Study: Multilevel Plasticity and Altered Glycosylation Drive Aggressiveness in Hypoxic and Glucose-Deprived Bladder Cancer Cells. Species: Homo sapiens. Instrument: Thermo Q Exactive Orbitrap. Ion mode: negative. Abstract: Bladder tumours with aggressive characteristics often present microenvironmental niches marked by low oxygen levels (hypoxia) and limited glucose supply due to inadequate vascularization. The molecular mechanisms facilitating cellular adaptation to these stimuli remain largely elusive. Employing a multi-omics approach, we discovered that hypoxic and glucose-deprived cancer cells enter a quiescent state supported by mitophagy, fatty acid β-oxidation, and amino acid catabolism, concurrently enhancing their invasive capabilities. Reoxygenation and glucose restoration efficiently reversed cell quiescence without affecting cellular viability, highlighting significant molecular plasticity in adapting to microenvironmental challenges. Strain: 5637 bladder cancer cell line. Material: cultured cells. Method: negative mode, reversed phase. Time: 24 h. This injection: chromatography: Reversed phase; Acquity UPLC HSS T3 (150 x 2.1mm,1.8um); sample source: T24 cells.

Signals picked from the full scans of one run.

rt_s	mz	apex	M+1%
176	311.871	8.3e4	-
176	165.939	7.6e4	-
176	248.913	7.3e4	-
176	328.828	6.6e4	-
177	90.027	8.1e4	-
177	316.816	7.9e4	-
177	195.888	7.3e4	-
177	305.918	7.2e4	-
179	145.086	2.8e5	-
179	229.959	2.6e5	-
179	337.893	7.5e4	-
179	168.989	7.3e4	-
179	193.911	7.1e4	-
179	115.076	6.5e4	-
179	395.842	6.1e4	-
179	192.950	5.8e4	-
180	423.179	4.6e5	-
180	178.990	2.2e5	-
180	134.874	9.2e4	-
180	270.913	8.8e4	-
180	538.749	7.3e4	-
181	316.802	1.9e5	-
181	214.898	1.4e5	-
181	303.018	1.0e5	-
181	150.993	8.3e4	-
181	129.991	7.5e4	-
181	148.942	7.2e4	-
181	218.931	7.1e4	-
181	101.924	7.1e4	-
181	449.849	7.0e4	-
182	103.039	8.1e4	-
182	163.040	7.6e4	-
182	316.826	7.4e4	-
184	269.937	1.5e5	-
184	455.793	5.6e4	-
185	189.113	2.0e5	-
185	356.893	1.0e5	-
185	187.845	1.0e5	-
185	199.098	7.4e4	-
185	137.035	6.7e4	-
185	222.899	5.5e4	-
186	167.973	3.7e5	-
186	187.876	1.2e5	-
186	187.942	1.0e5	-
186	257.820	7.9e4	-
186	174.950	7.1e4	-
186	336.894	6.7e4	-
186	326.905	6.6e4	-
188	154.087	3.8e5	-
188	231.932	3.3e5	-
188	178.986	1.3e5	-
188	214.891	1.3e5	-
188	299.836	7.5e4	-
188	333.792	6.9e4	-
188	171.020	6.7e4	-
189	271.051	5.3e5	-
189	209.080	3.8e5	-
189	275.073	3.6e5	-
189	276.994	2.5e5	-
189	125.096	2.5e5	-
189	178.992	2.1e5	-
189	304.013	1.7e5	-
189	288.041	1.3e5	-
189	255.073	1.1e5	-
189	324.792	6.9e4	-
189	208.098	6.4e4	-
190	281.011	3.7e5	-
190	242.917	1.1e5	-
190	136.871	1.0e5	-
190	296.831	9.3e4	-
192	284.919	1.5e5	-
192	370.839	1.5e5	-
192	214.861	1.4e5	-
192	253.076	1.4e5	-
192	193.050	9.9e4	-
192	228.941	6.9e4	-
192	316.871	6.5e4	-
192	376.852	5.9e4	-
193	397.857	1.1e5	-
193	169.907	7.3e4	-
193	187.869	6.2e4	-
194	79.956	1.2e5	-
194	183.102	1.2e5	-
194	408.790	1.2e5	-
194	138.859	7.2e4	-
194	308.935	7.2e4	-
194	113.988	6.9e4	-
194	139.977	6.4e4	-
196	173.118	5.5e5	-
196	119.914	1.8e5	-
196	258.953	8.1e4	-
197	257.955	9.8e4	-
198	178.965	2.6e5	-
198	352.853	1.5e5	-
198	187.847	1.4e5	-
198	189.843	9.0e4	-
198	150.972	8.9e4	-
198	305.862	7.7e4	-
198	307.938	6.8e4	-
198	241.879	6.7e4	-
199	155.107	1.8e5	-
199	245.951	1.8e5	-
199	168.875	9.4e4	-
199	317.034	8.9e4	-
199	248.913	8.5e4	-
199	240.830	7.5e4	-
199	224.890	7.4e4	-
199	295.917	7.3e4	-
199	190.919	6.5e4	-
199	197.874	5.8e4	-
201	200.965	3.3e5	-
201	249.033	1.4e5	-
201	199.098	1.0e5	-
201	201.848	8.8e4	-
201	387.843	7.8e4	-
202	227.093	3.6e5	-
202	306.774	9.3e4	-
202	274.891	7.9e4	-
202	129.991	6.4e4	-
202	322.918	5.8e4	-
203	275.046	1.9e5	-
203	181.054	1.2e5	-
203	305.911	8.7e4	-
203	538.749	6.7e4	-
205	245.012	3.2e5	-
205	238.958	1.7e5	-
205	266.961	1.3e5	-
205	235.961	1.2e5	-
205	155.071	1.1e5	-
205	233.062	1.1e5	-
205	161.842	8.2e4	-
205	211.908	7.6e4	-
205	326.905	6.2e4	-
206	174.947	1.4e5	-
206	368.844	1.1e5	-
206	341.837	8.0e4	-
207	300.891	4.1e5	-
207	268.919	1.1e5	-
207	178.924	9.3e4	-
207	218.931	8.6e4	-
207	305.862	7.2e4	-
207	364.889	6.6e4	-
207	299.894	6.5e4	-
209	191.929	1.5e5	-
209	412.839	7.7e4	-
209	192.950	7.6e4	-
209	208.098	6.9e4	-
209	187.870	6.6e4	-
210	312.914	1.4e5	-
210	290.862	9.6e4	-
210	165.939	7.4e4	-
210	283.876	6.6e4	-
211	151.039	4.2e5	-
211	280.999	1.3e5	-
212	122.987	1.8e5	-
212	418.896	7.8e4	-
212	254.942	7.2e4	-
214	317.881	1.1e5	-
214	212.958	8.3e4	-
214	162.982	8.0e4	-
214	165.040	7.1e4	-
215	188.949	3.3e5	-
215	240.880	2.9e5	-
215	210.962	2.9e5	-
215	227.974	2.7e5	-
215	348.941	1.3e5	-
215	318.908	1.2e5	-
215	210.984	1.1e5	-
215	328.920	9.8e4	-
215	190.935	9.7e4	-
215	272.960	9.6e4	-
215	264.964	8.7e4	-
215	129.019	7.1e4	-
215	103.039	6.4e4	-
216	166.993	5.3e5	-
216	348.975	3.9e5	-
216	270.964	3.6e5	-
216	218.965	2.6e5	-
216	173.118	2.6e5	-
216	298.959	2.4e5	-
216	312.948	1.9e5	-
216	282.914	1.6e5	-
216	163.040	1.4e5	-
216	187.875	1.3e5	-
216	369.873	1.2e5	-
218	236.969	1.5e5	-
218	219.067	1.3e5	-
218	220.963	9.1e4	-
218	337.892	7.9e4	-
219	183.004	3.4e5	-
219	318.892	2.1e5	-
219	325.834	1.4e5	-
219	253.076	1.2e5	-
219	175.873	9.5e4	-
219	112.989	8.7e4	-
219	305.918	7.9e4	-
219	159.982	7.9e4	-
219	250.977	7.7e4	-
220	193.051	3.2e5	-
220	321.874	1.0e5	-
220	134.914	8.2e4	-
220	193.911	7.8e4	-
220	123.008	7.3e4	-
220	322.918	6.6e4	-
222	336.860	4.2e5	-
222	191.932	3.0e5	-
222	150.001	2.4e5	-
222	244.986	2.3e5	-
222	174.964	1.2e5	-
222	139.022	9.8e4	-
222	144.959	9.3e4	-
222	90.027	8.8e4	-
222	324.792	7.6e4	-
223	174.942	2.2e5	-
223	259.028	2.0e5	-
223	214.864	1.6e5	-
223	289.062	1.5e5	-
223	190.914	1.2e5	-
223	146.928	1.2e5	-
223	180.989	1.1e5	-
223	189.843	8.3e4	-
223	224.891	7.5e4	-
224	185.082	2.5e5	-
224	214.891	1.2e5	-
224	248.913	7.6e4	-
224	241.879	7.4e4	-
224	218.931	7.2e4	-
225	317.034	1.3e5	-
225	301.062	9.9e4	-
227	174.948	1.5e5	-
227	178.920	1.1e5	-
227	403.833	1.1e5	-
228	334.865	1.0e5	-
228	265.852	7.3e4	-
229	187.134	2.2e5	-
229	252.995	2.0e5	-
229	214.897	1.6e5	-
229	178.970	1.4e5	-
229	424.785	8.2e4	-
229	328.837	6.6e4	-
231	196.984	1.1e5	-
231	150.993	8.5e4	-
231	224.928	7.7e4	-
231	326.843	7.3e4	-
231	538.749	6.9e4	-
232	380.867	3.1e5	-
232	178.992	2.3e5	-
232	174.968	2.2e5	-
232	267.922	1.4e5	-
232	178.969	1.3e5	-
232	146.948	1.2e5	-
232	338.920	9.9e4	-
232	264.874	9.4e4	-
232	356.893	8.8e4	-
232	226.981	7.4e4	-
232	226.862	7.0e4	-
232	195.939	6.4e4	-
233	335.863	3.7e5	-
233	259.119	2.5e5	-
233	250.859	2.4e5	-
233	105.935	2.4e5	-
233	526.167	2.3e5	-
233	187.875	1.5e5	-
233	151.112	1.3e5	-
233	252.830	1.2e5	-
233	246.966	1.1e5	-
233	318.799	1.1e5	-
233	214.891	1.1e5	-
233	100.953	1.0e5	-
233	195.103	9.3e4	-
233	189.873	8.0e4	-
233	169.907	7.0e4	-
233	257.955	6.9e4	-
235	298.836	5.2e5	-
235	174.948	1.5e5	-
235	352.871	1.1e5	-
235	194.990	9.1e4	-
235	362.876	8.0e4	-
235	238.859	7.3e4	-
235	217.866	6.7e4	-
236	173.118	3.5e5	-
236	148.942	8.1e4	-
236	316.826	7.5e4	-
237	185.118	3.9e5	-
237	236.097	2.0e5	-
237	137.035	9.5e4	-
238	238.916	2.7e5	-
238	192.933	1.4e5	-
240	353.850	1.4e5	-
240	376.814	1.3e5	-
240	246.927	7.4e4	-
240	80.974	7.0e4	-
240	187.869	6.9e4	-
241	156.895	8.6e4	-
241	307.938	7.8e4	-
241	341.837	7.7e4	-
241	418.896	7.3e4	-
241	165.040	6.8e4	-
241	207.976	6.2e4	-
241	456.757	5.9e4	-
242	296.831	8.6e4	-
242	316.816	8.1e4	-
242	308.935	7.4e4	-
242	129.019	6.5e4	-
244	333.093	1.6e5	-
244	192.049	1.6e5	-
244	306.774	1.0e5	-
244	124.885	7.7e4	-
244	121.906	7.6e4	-
244	90.027	6.7e4	-
245	144.943	5.1e5	-
245	314.819	2.1e5	-
245	226.913	1.1e5	-
245	169.874	6.4e4	-
246	178.971	8.8e4	-
246	101.924	7.6e4	-
246	169.887	6.9e4	-
246	392.849	6.2e4	-
248	241.911	2.3e5	-
248	338.890	1.8e5	-
248	369.843	1.3e5	-
248	214.890	1.1e5	-
248	198.908	7.5e4	-
248	522.774	6.9e4	-
249	534.806	1.0e5	-
249	407.792	7.3e4	-
249	317.803	7.0e4	-
249	313.822	6.8e4	-
250	195.070	2.9e5	-
250	197.118	1.3e5	-
250	341.848	1.2e5	-
250	120.898	8.4e4	-
250	149.913	6.6e4	-
250	175.017	6.0e4	-
252	283.876	1.0e5	-
252	305.919	9.5e4	-
252	161.842	8.2e4	-
252	264.964	7.2e4	-
252	538.783	6.7e4	-
253	386.843	5.2e5	-
253	230.964	1.2e5	-
253	309.868	9.5e4	-
253	192.950	9.4e4	-
253	134.914	8.2e4	-
253	378.846	8.1e4	-
253	257.955	7.4e4	-
253	310.903	5.9e4	-
254	169.087	1.4e5	-
254	188.093	1.3e5	-
254	214.891	1.2e5	-
254	239.129	1.1e5	-
254	178.986	1.0e5	-
254	229.964	8.7e4	-
254	538.749	8.3e4	-
254	311.859	7.9e4	-
254	313.831	7.4e4	-
254	184.934	7.3e4	-
254	172.142	5.9e4	-
255	388.875	2.9e5	-
255	203.937	1.9e5	-
255	167.107	1.8e5	-
255	239.093	1.4e5	-
255	146.944	8.8e4	-
255	324.880	8.8e4	-
255	328.837	7.2e4	-
255	316.870	5.6e4	-
257	290.935	1.0e5	-
257	296.841	8.8e4	-
258	342.845	3.9e5	-
258	321.890	2.2e5	-
258	242.901	1.7e5	-
258	343.822	1.5e5	-
258	440.817	1.4e5	-
258	298.131	1.4e5	-
258	360.841	9.4e4	-
258	225.114	7.9e4	-
258	183.103	7.0e4	-
259	178.916	4.5e5	-
259	349.203	3.7e5	-
259	267.899	2.4e5	-
259	278.944	1.9e5	-
259	196.921	1.7e5	-
259	396.790	1.5e5	-
259	317.823	1.4e5	-
259	305.911	7.9e4	-
259	299.836	7.8e4	-
259	187.870	7.6e4	-
259	226.981	7.1e4	-
261	216.885	9.4e4	-
261	254.942	9.4e4	-
261	424.785	9.1e4	-
261	267.849	8.9e4	-
261	193.911	8.8e4	-
261	307.938	6.1e4	-
262	342.102	3.8e5	-
262	372.136	2.4e5	-
262	310.165	2.0e5	-
262	278.154	1.0e5	-
262	387.843	7.4e4	-
263	456.239	3.9e5	-
